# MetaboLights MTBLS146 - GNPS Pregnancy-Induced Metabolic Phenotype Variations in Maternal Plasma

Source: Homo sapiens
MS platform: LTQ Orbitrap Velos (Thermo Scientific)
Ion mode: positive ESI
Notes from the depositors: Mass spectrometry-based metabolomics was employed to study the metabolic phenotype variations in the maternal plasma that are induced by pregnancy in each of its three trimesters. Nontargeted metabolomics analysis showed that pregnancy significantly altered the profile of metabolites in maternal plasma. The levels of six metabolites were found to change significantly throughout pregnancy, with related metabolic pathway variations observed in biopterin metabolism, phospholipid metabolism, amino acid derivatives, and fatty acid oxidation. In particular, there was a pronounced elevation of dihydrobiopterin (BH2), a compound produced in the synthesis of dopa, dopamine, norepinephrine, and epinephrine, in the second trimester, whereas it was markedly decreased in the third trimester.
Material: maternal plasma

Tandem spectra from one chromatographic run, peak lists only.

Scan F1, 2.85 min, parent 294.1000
{"ions": {"132.061": 19, "133.064": 7, "160.080": 100, "161.023": 54, "247.136": 8, "248.132": 8}}

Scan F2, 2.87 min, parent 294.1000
{"ions": {"132.076": 16, "133.046": 7, "160.065": 100, "161.051": 57, "247.127": 7, "248.124": 8}}

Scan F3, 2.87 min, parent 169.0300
{"ions": {"126.069": 6, "127.094": 10, "141.089": 100, "142.150": 5, "151.101": 7, "152.027": 35}}

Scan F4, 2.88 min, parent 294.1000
{"ions": {"132.111": 19, "133.116": 9, "160.078": 100, "161.080": 67, "247.119": 7, "248.141": 10}}

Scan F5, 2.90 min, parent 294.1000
{"ions": {"132.068": 18, "133.098": 9, "160.092": 100, "161.062": 70, "247.135": 6, "248.115": 11}}

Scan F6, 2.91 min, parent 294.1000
{"ions": {"132.099": 17, "133.097": 7, "160.100": 100, "161.070": 55, "247.148": 7, "248.133": 8}}

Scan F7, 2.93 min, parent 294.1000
{"ions": {"132.094": 19, "133.109": 10, "160.060": 100, "161.073": 73, "247.175": 6, "248.105": 11}}

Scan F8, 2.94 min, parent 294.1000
{"ions": {"132.095": 19, "133.114": 10, "160.092": 100, "161.071": 80, "247.141": 7, "248.128": 12}}

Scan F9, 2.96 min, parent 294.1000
{"ions": {"132.105": 19, "133.082": 10, "160.086": 100, "161.056": 71, "247.152": 7, "248.147": 10}}

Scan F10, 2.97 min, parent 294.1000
{"ions": {"132.086": 18, "133.102": 10, "160.083": 100, "161.057": 76, "247.152": 7, "248.123": 12}}

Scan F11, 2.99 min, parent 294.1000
{"ions": {"132.074": 19, "133.105": 7, "160.087": 100, "161.076": 55, "247.147": 8, "248.151": 7}}

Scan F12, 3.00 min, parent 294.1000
{"ions": {"132.102": 17, "133.096": 8, "160.114": 100, "161.064": 72, "247.176": 5, "248.146": 10}}

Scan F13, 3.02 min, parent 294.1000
{"ions": {"132.109": 18, "133.114": 8, "160.076": 100, "161.092": 62, "247.157": 7, "248.147": 9}}

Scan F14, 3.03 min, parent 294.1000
{"ions": {"132.144": 18, "133.089": 9, "160.082": 100, "161.081": 72, "247.204": 6, "248.157": 11}}

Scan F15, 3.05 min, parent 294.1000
{"ions": {"132.130": 19, "133.127": 10, "160.133": 100, "161.094": 74, "247.185": 6, "248.182": 11}}

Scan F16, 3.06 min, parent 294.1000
{"ions": {"132.118": 18, "133.106": 9, "160.077": 100, "161.075": 72, "247.147": 5, "248.130": 11}}

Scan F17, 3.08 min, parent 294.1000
{"ions": {"132.118": 17, "133.087": 8, "160.105": 100, "161.087": 61, "247.157": 8, "248.186": 9}}

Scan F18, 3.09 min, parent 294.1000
{"ions": {"132.084": 20, "133.076": 11, "160.069": 100, "161.027": 72, "247.109": 6, "248.132": 11}}

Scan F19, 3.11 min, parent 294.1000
{"ions": {"132.091": 18, "133.083": 6, "160.057": 100, "161.052": 43, "247.137": 7, "248.149": 7}}

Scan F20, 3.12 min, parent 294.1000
{"ions": {"132.128": 19, "133.080": 7, "160.093": 100, "161.072": 52, "247.159": 8, "248.171": 8}}

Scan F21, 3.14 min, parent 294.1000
{"ions": {"132.107": 20, "133.083": 9, "160.065": 100, "161.050": 76, "247.141": 7, "248.145": 12}}

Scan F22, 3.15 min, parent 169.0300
{"ions": {"126.046": 10, "127.122": 8, "141.058": 100, "141.996": 4, "151.136": 8, "152.015": 34}}

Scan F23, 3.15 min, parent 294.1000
{"ions": {"132.062": 17, "133.080": 8, "160.034": 100, "161.060": 64, "247.106": 8, "248.110": 9}}

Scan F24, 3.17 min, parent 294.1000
{"ions": {"132.090": 17, "133.066": 8, "160.064": 100, "161.056": 56, "247.101": 7, "248.096": 9}}

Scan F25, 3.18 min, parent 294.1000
{"ions": {"132.097": 17, "133.105": 7, "160.072": 100, "161.084": 56, "247.167": 6, "248.145": 7}}

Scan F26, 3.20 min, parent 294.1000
{"ions": {"132.084": 19, "133.072": 9, "160.092": 100, "161.039": 67, "247.084": 7, "248.118": 11}}

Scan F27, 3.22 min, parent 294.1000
{"ions": {"132.090": 16, "133.114": 7, "160.068": 100, "161.085": 52, "247.129": 7, "248.171": 8}}

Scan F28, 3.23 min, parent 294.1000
{"ions": {"132.088": 19, "133.042": 7, "160.053": 100, "161.049": 56, "247.108": 7, "248.133": 9}}

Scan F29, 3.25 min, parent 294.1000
{"ions": {"132.083": 19, "133.099": 10, "160.078": 100, "161.054": 69, "247.184": 6, "248.141": 10}}

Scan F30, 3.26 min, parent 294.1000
{"ions": {"132.088": 19, "133.113": 8, "160.089": 100, "161.073": 58, "247.146": 7, "248.162": 9}}
